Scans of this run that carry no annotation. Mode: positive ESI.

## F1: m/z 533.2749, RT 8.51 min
Mz 119.084; height 25
Mz 350.712; height 31
Mz 472.385; height 26
Mz 490.264; height 37
Mz 513.319; height 31
Mz 515.239; height 100
Mz 516.250; height 36
Mz 530.393; height 34
Mz 531.364; height 64
Mz 531.407; height 59

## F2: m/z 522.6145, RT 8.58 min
Mz 149.995; height 64
Mz 179.066; height 60
Mz 184.040; height 64
Mz 187.107; height 66
Mz 244.880; height 59
Mz 275.145; height 61
Mz 366.237; height 61
Mz 389.302; height 57
Mz 503.294; height 57
Mz 519.361; height 100

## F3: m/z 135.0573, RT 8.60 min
Mz 68.997; height 5
Mz 118.062; height 36
Mz 120.078; height 54
Mz 121.093; height 100

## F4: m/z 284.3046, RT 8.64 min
Mz 100.076; height 49
Mz 102.089; height 100
Mz 116.109; height 56
Mz 156.146; height 70
Mz 158.149; height 51
Mz 183.067; height 64
Mz 191.133; height 49
Mz 214.223; height 62
Mz 215.223; height 50
Mz 255.091; height 49

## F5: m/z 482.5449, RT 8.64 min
Mz 135.096; height 56
Mz 172.069; height 62
Mz 254.279; height 100
Mz 267.946; height 49
Mz 279.161; height 62
Mz 312.209; height 55
Mz 370.941; height 51
Mz 373.263; height 51
Mz 419.063; height 54
Mz 464.507; height 55

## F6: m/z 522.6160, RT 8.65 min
Mz 135.117; height 100
Mz 207.076; height 67
Mz 208.146; height 67
Mz 227.145; height 56
Mz 247.162; height 61
Mz 262.116; height 56
Mz 293.173; height 58
Mz 318.852; height 59
Mz 427.318; height 62
Mz 479.277; height 85

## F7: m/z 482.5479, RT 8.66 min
Mz 104.108; height 67
Mz 109.098; height 37
Mz 216.264; height 47
Mz 253.109; height 37
Mz 258.276; height 100
Mz 283.318; height 38
Mz 359.242; height 37
Mz 373.287; height 46
Mz 464.510; height 78
Mz 465.521; height 38

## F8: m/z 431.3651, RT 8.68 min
Mz 109.031; height 100
Mz 177.040; height 96
Mz 199.154; height 100
Mz 222.093; height 87
Mz 223.046; height 91
Mz 242.934; height 85
Mz 373.311; height 98
Mz 414.250; height 85
Mz 417.151; height 96
Mz 429.211; height 91

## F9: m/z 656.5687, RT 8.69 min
Mz 151.111; height 100
Mz 211.089; height 77
Mz 219.148; height 81
Mz 221.156; height 78
Mz 265.197; height 75
Mz 313.255; height 77
Mz 479.276; height 81
Mz 543.333; height 88
Mz 553.199; height 77
Mz 559.447; height 80

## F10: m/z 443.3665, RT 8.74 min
Mz 95.087; height 25
Mz 128.956; height 23
Mz 205.986; height 24
Mz 255.081; height 24
Mz 255.161; height 26
Mz 268.310; height 27
Mz 277.918; height 33
Mz 335.162; height 25
Mz 353.924; height 26
Mz 441.353; height 100

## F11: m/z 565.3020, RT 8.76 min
Mz 107.099; height 47
Mz 226.951; height 75
Mz 256.266; height 41
Mz 282.313; height 53
Mz 393.231; height 44
Mz 417.310; height 41
Mz 476.374; height 51
Mz 520.590; height 42
Mz 562.368; height 43
Mz 563.376; height 100

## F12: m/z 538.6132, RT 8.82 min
Mz 128.076; height 22
Mz 155.106; height 24
Mz 165.129; height 24
Mz 251.127; height 28
Mz 348.260; height 22
Mz 423.341; height 22
Mz 495.257; height 71
Mz 496.272; height 32
Mz 535.639; height 23
Mz 536.607; height 100

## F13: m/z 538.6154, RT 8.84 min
Mz 75.877; height 27
Mz 125.062; height 24
Mz 163.142; height 24
Mz 211.057; height 24
Mz 219.057; height 27
Mz 282.349; height 27
Mz 309.220; height 25
Mz 495.259; height 61
Mz 520.573; height 25
Mz 536.604; height 100

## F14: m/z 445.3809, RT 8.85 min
Mz 92.947; height 51
Mz 107.966; height 79
Mz 122.033; height 53
Mz 177.161; height 49
Mz 190.094; height 52
Mz 218.135; height 52
Mz 333.270; height 50
Mz 388.246; height 50
Mz 401.312; height 54
Mz 443.347; height 100

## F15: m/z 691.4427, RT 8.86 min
Mz 232.228; height 24
Mz 277.142; height 24
Mz 349.160; height 23
Mz 358.304; height 100
Mz 359.312; height 71
Mz 391.157; height 25
Mz 519.383; height 24
Mz 633.786; height 24
Mz 688.467; height 25
Mz 689.543; height 28

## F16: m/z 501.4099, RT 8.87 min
Mz 96.922; height 71
Mz 107.049; height 69
Mz 155.058; height 71
Mz 231.137; height 67
Mz 259.131; height 72
Mz 279.113; height 68
Mz 444.307; height 85
Mz 445.314; height 89
Mz 460.290; height 67
Mz 499.367; height 100

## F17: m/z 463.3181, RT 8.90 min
Mz 151.144; height 36
Mz 165.088; height 43
Mz 193.117; height 34
Mz 205.044; height 36
Mz 347.235; height 48
Mz 351.199; height 54
Mz 423.325; height 53
Mz 461.217; height 38
Mz 461.261; height 36
Mz 461.357; height 100

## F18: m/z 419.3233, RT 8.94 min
Mz 132.101; height 87
Mz 166.069; height 73
Mz 172.114; height 73
Mz 214.159; height 71
Mz 221.109; height 91
Mz 237.101; height 73
Mz 352.306; height 75
Mz 417.219; height 85
Mz 417.258; height 100
Mz 417.298; height 73

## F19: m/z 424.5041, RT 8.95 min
Mz 109.101; height 100
Mz 121.105; height 88
Mz 123.036; height 82
Mz 125.126; height 80
Mz 139.078; height 91
Mz 183.145; height 86
Mz 192.116; height 91
Mz 228.272; height 93
Mz 240.921; height 79
Mz 343.219; height 89

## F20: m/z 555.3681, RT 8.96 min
Mz 155.100; height 82
Mz 168.072; height 100
Mz 177.116; height 79
Mz 187.115; height 81
Mz 330.109; height 82
Mz 395.321; height 89
Mz 459.282; height 84
Mz 473.427; height 81
Mz 552.373; height 95
Mz 553.359; height 95

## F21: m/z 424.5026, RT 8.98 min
Mz 139.074; height 95
Mz 143.090; height 100
Mz 158.962; height 82
Mz 162.063; height 87
Mz 212.244; height 85
Mz 214.237; height 80
Mz 220.937; height 93
Mz 228.260; height 91
Mz 313.318; height 80
Mz 388.352; height 96

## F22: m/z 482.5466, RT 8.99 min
Mz 226.254; height 48
Mz 227.252; height 16
Mz 230.248; height 29
Mz 254.282; height 100
Mz 255.289; height 25
Mz 258.279; height 84
Mz 282.315; height 30
Mz 286.309; height 18
Mz 464.515; height 47
Mz 465.525; height 37

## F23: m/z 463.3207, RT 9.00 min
Mz 109.100; height 63
Mz 141.054; height 52
Mz 169.029; height 46
Mz 189.114; height 50
Mz 231.132; height 47
Mz 235.125; height 58
Mz 351.174; height 100
Mz 393.255; height 47
Mz 394.322; height 47
Mz 461.361; height 54

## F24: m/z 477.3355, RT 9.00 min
Mz 117.057; height 38
Mz 153.052; height 54
Mz 185.152; height 31
Mz 327.094; height 35
Mz 365.195; height 100
Mz 368.301; height 31
Mz 380.882; height 39
Mz 417.294; height 33
Mz 475.361; height 40
Mz 475.411; height 61

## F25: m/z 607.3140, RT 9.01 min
Mz 101.059; height 48
Mz 109.102; height 46
Mz 174.125; height 47
Mz 211.100; height 61
Mz 429.403; height 50
Mz 548.373; height 65
Mz 551.365; height 47
Mz 604.437; height 58
Mz 605.393; height 100
Mz 605.460; height 70

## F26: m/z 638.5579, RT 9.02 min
Mz 106.068; height 57
Mz 109.099; height 48
Mz 171.065; height 55
Mz 175.147; height 66
Mz 193.165; height 51
Mz 193.192; height 50
Mz 226.947; height 100
Mz 277.173; height 51
Mz 295.189; height 74
Mz 503.251; height 52

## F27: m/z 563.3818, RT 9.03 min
Mz 179.071; height 68
Mz 197.078; height 81
Mz 226.947; height 52
Mz 333.207; height 41
Mz 503.244; height 100
Mz 503.342; height 44
Mz 531.236; height 46
Mz 532.242; height 45
Mz 560.383; height 52
Mz 561.396; height 70

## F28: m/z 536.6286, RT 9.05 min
Mz 109.100; height 73
Mz 123.120; height 73
Mz 164.117; height 70
Mz 204.143; height 78
Mz 216.923; height 70
Mz 236.126; height 73
Mz 240.123; height 84
Mz 307.191; height 78
Mz 492.432; height 84
Mz 533.334; height 100

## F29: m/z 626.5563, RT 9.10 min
Mz 179.119; height 56
Mz 182.128; height 59
Mz 215.019; height 57
Mz 262.145; height 80
Mz 283.188; height 100
Mz 284.143; height 61
Mz 285.329; height 57
Mz 430.268; height 68
Mz 560.397; height 72
Mz 596.364; height 64

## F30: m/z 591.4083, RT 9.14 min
Mz 95.097; height 48
Mz 199.095; height 56
Mz 249.076; height 51
Mz 325.117; height 49
Mz 378.222; height 57
Mz 465.288; height 66
Mz 471.404; height 56
Mz 479.265; height 100
Mz 588.240; height 69
Mz 589.437; height 64

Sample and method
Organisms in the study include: Acropora, Porites
Instrument: maXis
Preparation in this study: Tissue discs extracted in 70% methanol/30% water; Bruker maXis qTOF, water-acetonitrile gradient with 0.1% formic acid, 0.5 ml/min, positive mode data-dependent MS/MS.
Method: maXis qTOF positive mode
Setting: Vostok island
Extract: 70% methanol
Material: coral or algae tissue disc
Transect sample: A
Project: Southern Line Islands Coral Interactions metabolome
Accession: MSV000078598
